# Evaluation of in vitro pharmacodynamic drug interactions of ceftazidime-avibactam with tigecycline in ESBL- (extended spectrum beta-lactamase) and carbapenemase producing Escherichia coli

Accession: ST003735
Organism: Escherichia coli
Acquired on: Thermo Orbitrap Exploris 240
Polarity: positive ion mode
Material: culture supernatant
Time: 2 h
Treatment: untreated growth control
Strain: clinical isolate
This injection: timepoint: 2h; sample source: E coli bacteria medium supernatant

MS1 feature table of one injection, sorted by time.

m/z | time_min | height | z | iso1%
683.4326 | 0.84 | 3.0e6 | - | -
556.3334 | 0.84 | 2.9e6 | - | -
399.2599 | 0.84 | 2.7e6 | - | -
685.4492 | 0.84 | 2.7e6 | - | -
459.2597 | 0.84 | 2.6e6 | - | -
358.2697 | 0.84 | 2.6e6 | - | -
683.3959 | 0.84 | 2.3e6 | - | -
452.2500 | 0.84 | 2.2e6 | - | -
482.2967 | 0.84 | 2.2e6 | - | -
445.3018 | 0.84 | 2.2e6 | 1 | 19
657.3962 | 0.84 | 2.2e6 | - | -
596.3394 | 0.84 | 2.1e6 | - | -
218.2113 | 0.84 | 2.1e6 | - | -
505.3017 | 0.84 | 1.9e6 | - | -
473.2755 | 0.84 | 1.8e6 | - | -
558.3275 | 0.84 | 1.8e6 | - | -
423.2599 | 0.84 | 1.8e6 | - | -
461.2426 | 0.84 | 1.8e6 | - | -
457.2653 | 0.84 | 1.6e6 | - | -
574.3435 | 0.84 | 1.5e6 | - | -
607.3804 | 0.84 | 1.2e6 | - | -
324.1915 | 0.84 | 1.2e6 | - | -
388.2539 | 0.84 | 1.2e6 | - | -
697.4115 | 0.84 | 1.2e6 | - | -
554.3178 | 0.84 | 1.1e6 | - | -
432.2799 | 0.84 | 1.1e6 | - | -
780.5217 | 0.84 | 1.1e6 | - | -
552.3749 | 0.84 | 1.1e6 | - | -
288.2894 | 0.84 | 1.1e6 | - | -
699.4642 | 0.84 | 1.0e6 | - | -
344.2176 | 0.84 | 9.7e5 | - | -
570.3488 | 0.84 | 9.4e5 | - | -
443.3227 | 0.84 | 8.8e5 | - | -
390.2019 | 0.84 | 8.6e5 | - | -
381.2148 | 0.84 | 8.4e5 | - | -
287.1962 | 0.84 | 8.3e5 | - | -
344.2282 | 0.84 | 8.3e5 | - | -
425.2755 | 0.84 | 8.3e5 | - | -
417.2164 | 0.84 | 8.0e5 | - | -
553.2974 | 0.84 | 7.5e5 | - | -
386.2284 | 0.84 | 6.8e5 | - | -
782.5024 | 0.84 | 6.3e5 | - | -
455.3225 | 0.84 | 6.3e5 | - | -
584.3066 | 0.84 | 6.0e5 | - | -
402.2232 | 0.84 | 5.8e5 | - | -
310.2123 | 0.84 | 5.4e5 | - | -
167.1177 | 0.84 | 5.2e5 | - | -
332.1602 | 0.84 | 5.1e5 | - | -
283.1750 | 0.84 | 4.8e5 | - | -
132.1017 | 0.86 | 6.4e6 | - | -
229.1003 | 0.86 | 2.3e6 | - | -
471.2812 | 0.86 | 2.2e6 | - | -
170.1174 | 0.86 | 5.4e5 | - | -
511.2869 | 0.87 | 7.5e5 | - | -
303.2137 | 0.89 | 1.1e6 | - | -
376.2551 | 0.89 | 8.7e5 | - | -
610.3188 | 0.89 | 4.8e5 | - | -
291.1700 | 0.90 | 1.1e6 | - | -
243.1701 | 0.90 | 5.6e5 | - | -
571.4166 | 0.90 | 5.2e5 | - | -
497.2712 | 0.92 | 2.7e6 | 1 | 27
463.2885 | 0.92 | 2.6e6 | 1 | 24
411.2598 | 0.92 | 2.1e6 | 1 | 18
374.2282 | 0.92 | 1.8e6 | 1 | 19
479.2624 | 0.92 | 1.5e6 | 1 | 33
371.2285 | 0.92 | 1.3e6 | - | -
364.1838 | 0.92 | 8.6e5 | - | -
397.2442 | 0.92 | 6.9e5 | - | -
433.2421 | 0.92 | 5.8e5 | - | -
526.3229 | 0.92 | 5.2e5 | - | -
179.1541 | 0.92 | 5.0e5 | - | -
657.4166 | 0.92 | 4.9e5 | - | -
415.2548 | 0.93 | 3.7e6 | 1 | 25
227.1388 | 0.93 | 2.5e6 | - | -
191.1541 | 0.93 | 2.5e6 | 1 | 12
270.1922 | 0.93 | 1.4e6 | - | -
213.1232 | 0.93 | 1.3e6 | 1 | 15
360.1919 | 0.93 | 9.9e5 | - | -
440.2498 | 0.93 | 9.5e5 | - | -
527.2816 | 0.93 | 8.4e5 | 1 | 31
378.2132 | 0.93 | 7.7e5 | - | -
243.1489 | 0.93 | 6.8e5 | - | -
519.2534 | 0.93 | 6.0e5 | - | -
437.2363 | 0.93 | 5.4e5 | - | -
165.1384 | 0.93 | 5.3e5 | - | -
255.1700 | 0.95 | 2.7e6 | 1 | 14
479.2969 | 0.95 | 1.9e6 | 1 | 30
261.1229 | 0.95 | 1.5e6 | 1 | 21
259.1649 | 0.95 | 1.4e6 | - | -
201.1232 | 0.95 | 6.9e5 | - | -
376.1861 | 0.97 | 2.6e6 | - | -
374.1741 | 0.97 | 2.0e6 | - | -
225.1232 | 0.97 | 9.7e5 | - | -
328.1865 | 0.97 | 8.0e5 | - | -
683.4689 | 0.98 | 3.6e6 | 1 | 43
782.5371 | 0.98 | 2.8e6 | 1 | 50
461.2730 | 0.98 | 2.0e6 | 1 | 21
485.2601 | 0.98 | 1.7e6 | - | -
412.2226 | 0.98 | 1.4e6 | - | -
584.3281 | 0.98 | 1.2e6 | - | -
780.5210 | 0.98 | 1.2e6 | 1 | 46
340.1863 | 0.98 | 1.1e6 | - | -
558.3275 | 0.98 | 1.1e6 | - | -
360.1583 | 0.98 | 1.1e6 | - | -
151.1227 | 0.98 | 1.0e6 | - | -
449.2730 | 0.98 | 9.1e5 | - | -
321.1805 | 0.98 | 8.7e5 | - | -
770.5373 | 0.98 | 7.6e5 | - | -
333.2212 | 0.98 | 7.2e5 | - | -
675.4638 | 0.98 | 7.0e5 | - | -
327.2104 | 0.98 | 7.0e5 | - | -
414.2345 | 0.98 | 6.2e5 | - | -
406.1966 | 0.98 | 6.1e5 | - | -
243.1893 | 0.98 | 6.0e5 | - | -
189.1019 | 0.98 | 5.6e5 | - | -
366.2358 | 1.00 | 5.9e6 | 1 | 16
382.2098 | 1.00 | 3.5e6 | 1 | 18
659.4693 | 1.00 | 3.3e6 | 1 | 35
199.1803 | 1.00 | 2.8e6 | 1 | 10
586.3799 | 1.00 | 2.8e6 | 1 | 30
471.2445 | 1.00 | 2.5e6 | - | -
376.2226 | 1.00 | 2.3e6 | 1 | 19
183.0914 | 1.00 | 1.9e6 | - | -
709.4822 | 1.00 | 1.8e6 | 1 | 59
364.2202 | 1.00 | 1.6e6 | 1 | 21
441.2971 | 1.00 | 1.6e6 | - | -
414.2789 | 1.00 | 1.6e6 | - | -
707.4666 | 1.00 | 1.4e6 | 1 | 33
380.1940 | 1.00 | 1.3e6 | - | -
754.5056 | 1.00 | 1.3e6 | 1 | 37
318.2019 | 1.00 | 1.3e6 | - | -
185.1646 | 1.00 | 1.1e6 | - | -
247.1108 | 1.00 | 1.1e6 | - | -
505.3016 | 1.00 | 1.1e6 | 1 | 36
477.2467 | 1.00 | 1.0e6 | 1 | 33
183.1490 | 1.00 | 9.0e5 | - | -
228.1785 | 1.00 | 8.6e5 | - | -
211.1075 | 1.00 | 8.2e5 | - | -
588.3418 | 1.00 | 7.5e5 | - | -
183.1126 | 1.00 | 7.1e5 | - | -
343.2354 | 1.00 | 6.9e5 | - | -
345.2511 | 1.00 | 5.8e5 | - | -
465.2466 | 1.00 | 5.7e5 | - | -
673.4852 | 1.00 | 5.4e5 | - | -
441.2339 | 1.00 | 5.3e5 | - | -
620.3643 | 1.00 | 5.2e5 | - | -
371.2073 | 1.00 | 5.1e5 | - | -
804.5191 | 1.00 | 4.8e5 | - | -
669.4533 | 1.01 | 5.5e6 | 1 | 37
588.4321 | 1.01 | 4.4e6 | 1 | 29
491.2859 | 1.01 | 3.7e6 | - | -
289.1542 | 1.01 | 3.5e6 | 1 | 18
181.0969 | 1.01 | 3.3e6 | - | -
360.2125 | 1.01 | 2.5e6 | 1 | 23
330.2383 | 1.01 | 2.5e6 | 1 | 19
489.2735 | 1.01 | 1.7e6 | 1 | 27
511.3316 | 1.01 | 1.3e6 | - | -
693.4511 | 1.01 | 1.2e6 | 1 | 35
316.1288 | 1.01 | 1.2e6 | 1 | 26
408.2488 | 1.01 | 1.1e6 | - | -
295.1106 | 1.01 | 9.4e5 | - | -
337.2230 | 1.01 | 7.9e5 | - | -
473.2962 | 1.01 | 6.4e5 | - | -
572.3106 | 1.01 | 5.8e5 | - | -
329.2198 | 1.01 | 5.5e5 | - | -
300.1550 | 1.01 | 5.5e5 | - | -
87.0996 | 1.01 | 5.4e5 | - | -
169.1333 | 1.01 | 5.3e5 | - | -
169.0969 | 1.01 | 5.2e5 | - | -
201.1595 | 1.01 | 5.2e5 | - | -
228.4164 | 1.01 | 5.1e5 | - | -
655.4377 | 1.03 | 4.2e6 | 1 | 31
643.4378 | 1.03 | 4.2e6 | 1 | 36
199.1075 | 1.03 | 3.9e6 | - | -
657.4536 | 1.03 | 3.4e6 | 1 | 38
394.2332 | 1.03 | 2.9e6 | 1 | 21
350.2045 | 1.03 | 2.5e6 | 1 | 16
366.1786 | 1.03 | 1.6e6 | - | -
681.4510 | 1.03 | 1.4e6 | - | -
532.3098 | 1.03 | 1.3e6 | 1 | 42
572.4008 | 1.03 | 1.2e6 | 1 | 35
171.1490 | 1.03 | 1.0e6 | - | -
515.3264 | 1.03 | 9.5e5 | - | -
246.1826 | 1.03 | 9.3e5 | - | -
445.3015 | 1.03 | 8.7e5 | - | -
548.2836 | 1.03 | 8.2e5 | 1 | 28
740.4905 | 1.03 | 7.7e5 | - | -
622.4161 | 1.03 | 6.3e5 | - | -
679.4361 | 1.03 | 5.9e5 | - | -
313.1543 | 1.03 | 5.4e5 | - | -
346.2333 | 1.03 | 5.3e5 | - | -
691.4361 | 1.03 | 5.1e5 | - | -
677.4200 | 1.03 | 4.9e5 | - | -
326.2070 | 1.04 | 3.9e6 | - | -
332.2176 | 1.04 | 3.8e6 | - | -
199.1439 | 1.04 | 2.2e6 | 1 | 11
560.4008 | 1.04 | 2.0e6 | 1 | 31
336.1914 | 1.04 | 1.5e6 | 1 | 19
631.4379 | 1.04 | 7.9e5 | 1 | 41
268.1289 | 1.04 | 6.6e5 | - | -
